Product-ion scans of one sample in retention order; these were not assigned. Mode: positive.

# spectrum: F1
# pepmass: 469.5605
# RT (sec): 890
> 171.003 49,
> 178.021 37,
> 252.116 63,
> 270.320 34,
> 299.116 32,
> 300.234 64,
> 311.300 41,
> 317.318 48,
> 328.656 45,
> 335.009 42,
> 337.176 59,
> 339.172 69,
> 341.424 40,
> 357.209 41,
> 378.307 36,
> 385.178 52,
> 425.332 100,
> 434.210 44,
> 436.272 50,
> 441.804 47,
> 452.991 49,
> 461.283 51

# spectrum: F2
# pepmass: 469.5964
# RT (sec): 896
> 283.132 60,
> 299.188 49,
> 317.211 32,
> 328.144 42,
> 335.129 37,
> 337.135 82,
> 339.196 100,
> 358.210 29,
> 398.189 38,
> 405.208 56,
> 406.260 40,
> 413.286 31,
> 414.273 39,
> 419.788 34,
> 425.266 34,
> 426.309 41,
> 427.232 40,
> 433.246 68,
> 435.262 35,
> 447.219 32,
> 450.442 30,
> 451.366 39

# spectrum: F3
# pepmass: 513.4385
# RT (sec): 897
> 213.105 11,
> 255.146 100,
> 256.122 18,
> 283.135 32,
> 284.223 12,
> 323.340 16,
> 327.157 69,
> 355.307 16,
> 449.333 30,
> 466.292 13,
> 468.299 13,
> 469.396 19,
> 471.232 18,
> 477.340 63,
> 478.381 15,
> 479.382 14,
> 493.131 12,
> 493.473 16,
> 494.361 58,
> 495.293 43,
> 496.410 19,
> 511.396 31

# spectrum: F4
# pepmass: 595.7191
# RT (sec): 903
> 213.105 3,
> 255.166 24,
> 256.161 3,
> 271.098 20,
> 272.153 2,
> 313.151 100,
> 314.138 11,
> 315.121 2,
> 348.053 1,
> 399.353 1,
> 425.804 1,
> 427.179 1,
> 537.464 2,
> 550.242 1,
> 551.296 1,
> 577.315 2,
> 578.531 2,
> 579.764 1,
> 591.210 1

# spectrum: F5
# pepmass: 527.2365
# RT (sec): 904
> 197.012 6,
> 213.049 4,
> 255.115 100,
> 256.144 8,
> 273.092 4,
> 283.160 4,
> 327.136 29,
> 328.146 4,
> 433.324 11,
> 447.246 3,
> 475.457 3,
> 483.319 7,
> 491.339 54,
> 492.335 12,
> 493.420 7,
> 496.383 4,
> 507.392 4,
> 508.604 5,
> 509.213 19,
> 509.431 4,
> 510.215 3,
> 525.308 11

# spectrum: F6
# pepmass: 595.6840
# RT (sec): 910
> 213.078 2,
> 255.136 25,
> 256.076 4,
> 271.111 17,
> 272.152 2,
> 273.118 1,
> 313.178 100,
> 314.196 13,
> 430.492 1,
> 551.067 1

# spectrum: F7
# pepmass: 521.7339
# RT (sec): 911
> 181.084 2,
> 239.105 44,
> 240.144 9,
> 241.108 3,
> 270.157 2,
> 295.228 6,
> 320.053 2,
> 330.693 4,
> 394.272 2,
> 424.303 2,
> 442.366 2,
> 461.349 100,
> 462.422 20,
> 463.534 6,
> 475.313 4,
> 481.272 6,
> 502.272 3,
> 503.308 5,
> 504.453 4,
> 505.428 3,
> 512.188 3,
> 513.183 2

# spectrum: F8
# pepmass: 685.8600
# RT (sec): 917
> 319.116 69,
> 343.054 51,
> 358.397 74,
> 369.178 43,
> 515.224 86,
> 527.180 40,
> 553.289 41,
> 563.397 41,
> 602.428 58,
> 603.518 86,
> 606.241 47,
> 616.709 58,
> 640.049 44,
> 641.337 43,
> 645.304 61,
> 667.186 62,
> 668.556 45,
> 669.023 49,
> 675.397 40,
> 681.084 100,
> 681.390 70,
> 684.241 55

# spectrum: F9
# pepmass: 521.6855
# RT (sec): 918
> 239.105 67,
> 240.123 10,
> 270.299 4,
> 298.366 8,
> 323.272 7,
> 330.801 7,
> 347.108 7,
> 393.104 5,
> 405.285 6,
> 408.240 9,
> 424.710 6,
> 447.357 5,
> 459.335 4,
> 461.388 100,
> 462.383 35,
> 463.255 7,
> 475.103 7,
> 477.175 6,
> 503.267 8,
> 504.295 9,
> 512.235 11,
> 513.244 5

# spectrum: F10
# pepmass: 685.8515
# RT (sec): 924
> 196.115 30,
> 214.210 20,
> 281.208 12,
> 337.178 24,
> 368.184 38,
> 405.165 71,
> 405.912 18,
> 439.334 41,
> 491.366 30,
> 515.281 100,
> 515.590 38,
> 516.084 17,
> 517.428 27,
> 545.241 26,
> 581.396 28,
> 596.304 17,
> 618.209 16,
> 629.364 12,
> 640.245 26,
> 641.240 18,
> 650.303 45,
> 683.428 29

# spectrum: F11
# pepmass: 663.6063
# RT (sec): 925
> 489.321 3,
> 495.236 23,
> 496.247 17,
> 497.297 5,
> 549.308 2,
> 551.297 88,
> 551.714 2,
> 552.266 35,
> 553.280 3,
> 606.633 1,
> 607.326 100,
> 607.821 3,
> 608.330 19,
> 609.204 1,
> 609.473 1

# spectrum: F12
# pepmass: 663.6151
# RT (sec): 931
> 336.171 2,
> 337.142 2,
> 449.251 1,
> 481.254 2,
> 489.364 3,
> 490.360 1,
> 495.284 28,
> 496.265 19,
> 497.224 4,
> 498.022 1,
> 549.234 3,
> 549.463 1,
> 550.369 1,
> 551.316 80,
> 551.817 2,
> 552.251 33,
> 553.283 3,
> 607.345 100,
> 608.310 23,
> 609.353 1,
> 644.803 1

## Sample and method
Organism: Fungi
Instrument: amaZon X
Preparation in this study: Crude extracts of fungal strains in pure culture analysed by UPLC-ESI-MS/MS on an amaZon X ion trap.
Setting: root endosphere isolate
Method: UPLC-ESI-MS/MS, amaZon X
Material: crude extract of pure fungal culture
Study: Metabolomics-based chemotaxonomy of root endophytic fungi - UPLC-ESI-MS/MS dataset
